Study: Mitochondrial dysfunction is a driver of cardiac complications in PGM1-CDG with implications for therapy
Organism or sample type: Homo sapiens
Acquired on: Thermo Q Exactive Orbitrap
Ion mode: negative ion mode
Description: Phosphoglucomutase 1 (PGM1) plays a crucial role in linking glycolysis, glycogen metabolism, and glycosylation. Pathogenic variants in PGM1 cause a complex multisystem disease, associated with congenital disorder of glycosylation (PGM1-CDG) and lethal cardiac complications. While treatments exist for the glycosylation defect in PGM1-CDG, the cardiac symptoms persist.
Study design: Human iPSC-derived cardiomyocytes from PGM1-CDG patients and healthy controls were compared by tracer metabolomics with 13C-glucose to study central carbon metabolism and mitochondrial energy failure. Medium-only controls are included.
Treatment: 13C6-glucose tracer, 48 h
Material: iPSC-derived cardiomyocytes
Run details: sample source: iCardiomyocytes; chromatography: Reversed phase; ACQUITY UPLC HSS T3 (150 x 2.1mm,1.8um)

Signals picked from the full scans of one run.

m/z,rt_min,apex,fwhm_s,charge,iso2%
235.979,19.74,5.2e5,70,-,-
481.978,19.75,5.8e5,38,-,-
289.010,19.76,5.4e5,10,-,-
239.140,19.76,4.5e5,34,-,-
157.087,19.77,1.0e7,35,-,-
239.090,19.79,8.5e5,26,-,-
579.028,19.80,4.3e6,13,1,5
145.062,19.80,6.4e5,97,-,-
141.092,19.81,1.3e7,2,-,-
158.091,19.81,8.5e5,36,-,-
147.030,19.83,1.3e6,9,-,-
601.010,19.83,6.1e5,13,-,-
234.976,19.83,6.7e6,2,-,-
199.098,19.87,6.7e5,36,-,-
200.166,19.87,6.1e5,96,-,-
234.976,19.88,6.7e6,5,-,-
132.924,19.92,5.2e6,34,-,-
187.098,19.92,4.2e6,28,-,-
147.030,19.92,1.3e6,6,-,-
258.171,19.94,4.8e5,37,-,-
147.030,19.95,1.4e6,4,-,-
272.187,19.95,7.0e5,45,-,-
198.114,20.00,1.5e6,39,1,-
254.104,20.00,5.0e5,25,-,-
289.185,20.00,4.6e5,85,-,-
113.097,20.02,1.3e7,9,-,-
141.092,20.03,1.7e7,3,-,-
147.030,20.03,1.3e6,4,-,-
302.197,20.03,4.8e5,52,-,-
212.166,20.04,4.7e5,63,-,-
158.119,20.07,6.3e6,86,-,-
195.100,20.07,2.0e6,20,1,-
94.981,20.07,1.3e6,31,-,-
270.092,20.07,4.8e5,129,-,-
113.097,20.08,1.6e7,8,1,-
228.161,20.08,2.6e6,83,-,-
209.067,20.08,1.8e6,64,1,-
114.093,20.08,1.1e6,68,-,-
108.996,20.08,8.5e5,31,-,-
286.239,20.10,2.1e6,43,1,-
173.130,20.11,4.7e5,135,-,-
156.103,20.14,5.6e6,135,-,-
147.030,20.14,1.5e6,5,-,-
185.130,20.14,5.7e5,30,-,-
222.150,20.15,1.0e6,43,-,-
159.103,20.19,8.2e6,11,-,-
186.114,20.22,4.2e6,26,-,-
274.166,20.22,2.3e6,37,1,-
135.045,20.22,6.4e5,24,-,-
212.075,20.23,1.7e7,6,-,-
184.098,20.23,1.7e6,36,1,-
169.087,20.25,2.4e6,39,-,-
504.944,20.25,7.8e5,31,-,-
270.207,20.25,5.8e5,68,-,-
125.097,20.27,1.6e6,35,-,-
147.030,20.27,1.6e6,5,-,-
337.286,20.29,5.7e5,30,1,-
171.103,20.30,5.1e6,28,1,-
200.129,20.32,3.8e6,23,1,-
159.103,20.33,8.8e6,6,-,-
115.040,20.33,6.7e6,219,-,-
103.040,20.33,6.4e6,191,-,-
101.025,20.33,6.0e6,172,-,-
214.181,20.34,2.7e6,118,-,-
147.030,20.34,1.6e6,4,-,-
482.962,20.35,4.3e6,34,-,-
270.135,20.35,5.6e5,45,-,-
168.067,20.39,8.0e5,65,-,-
159.103,20.40,9.3e6,5,-,-
269.088,20.43,5.4e6,148,-,-
202.109,20.43,2.6e6,162,-,-
214.109,20.43,1.9e6,37,1,-
144.103,20.43,1.1e6,65,-,-
200.093,20.43,4.9e5,130,-,-
158.119,20.44,5.9e6,14,-,-
147.030,20.44,1.8e6,7,-,-
182.119,20.44,1.2e6,53,-,-
256.228,20.45,1.5e6,26,-,-
132.924,20.46,5.0e6,35,-,-
87.009,20.49,8.9e6,152,-,-
147.030,20.49,1.8e6,5,-,-
270.088,20.52,5.7e5,129,-,-
298.238,20.52,5.5e5,23,-,-
224.129,20.59,1.9e6,61,1,-
250.109,20.60,6.9e5,24,-,-
218.140,20.64,6.1e6,216,-,-
147.030,20.64,1.9e6,12,-,-
145.014,20.66,3.0e6,82,-,-
96.960,20.67,7.0e5,90,-,-
116.929,20.68,1.6e7,9,-,-
130.944,20.68,1.5e7,16,-,-
296.187,20.68,4.5e5,26,-,-
119.035,20.70,5.8e6,154,-,-
290.197,20.70,5.2e5,27,-,-
590.927,20.77,6.4e5,25,-,-
147.030,20.78,1.7e6,6,-,-
399.323,20.78,1.5e6,44,-,-
618.922,20.79,5.2e5,24,-,-
527.971,20.82,2.4e6,33,-,-
116.929,20.83,1.3e7,15,-,-
